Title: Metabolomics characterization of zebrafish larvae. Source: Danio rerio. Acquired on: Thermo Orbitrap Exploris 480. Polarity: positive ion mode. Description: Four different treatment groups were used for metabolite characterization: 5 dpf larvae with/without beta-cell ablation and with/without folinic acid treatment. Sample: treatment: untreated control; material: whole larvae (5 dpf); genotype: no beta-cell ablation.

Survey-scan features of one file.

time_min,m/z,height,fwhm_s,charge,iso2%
7.19,249.115,6.3e5,4,-,-
7.19,176.055,5.3e5,3,-,-
7.19,273.145,4.1e5,5,-,-
7.19,281.113,3.5e5,5,-,-
7.19,358.136,3.3e5,3,-,-
7.19,205.071,2.9e5,6,-,-
7.19,76.088,2.7e5,5,-,-
7.19,555.824,2.4e5,5,-,-
7.19,523.048,2.3e5,5,-,-
7.19,552.106,2.2e5,3,-,-
7.19,288.075,1.8e5,5,-,-
7.19,233.077,1.8e5,3,-,-
7.19,391.158,1.6e5,3,-,-
7.19,356.185,1.6e5,3,-,-
7.19,85.029,1.5e5,3,-,-
7.19,134.045,1.3e5,3,-,-
7.19,163.978,1.0e5,5,-,-
7.19,360.140,7.8e4,4,-,-
7.20,378.134,3.8e5,4,-,-
7.20,319.100,3.5e5,4,-,-
7.20,122.093,3.2e5,5,-,-
7.20,263.087,2.7e5,3,-,-
7.20,205.120,2.4e5,5,-,-
7.20,156.032,2.3e5,5,-,-
7.20,301.089,2.2e5,3,-,-
7.20,279.157,2.1e5,5,-,-
7.20,304.114,1.6e5,4,-,-
7.20,306.075,1.5e5,3,-,-
7.20,316.187,1.2e5,7,-,-
7.20,359.123,1.2e5,3,-,-
7.20,159.113,1.1e5,8,-,-
7.20,252.073,1.1e5,3,-,-
7.21,199.044,8.0e5,4,-,-
7.21,475.240,5.8e5,3,1,-
7.21,206.066,3.9e5,5,-,-
7.21,374.131,3.4e5,4,-,-
7.21,74.096,3.1e5,23,-,-
7.21,555.278,2.5e5,4,-,-
7.21,384.115,2.0e5,3,-,-
7.21,215.018,2.0e5,4,-,-
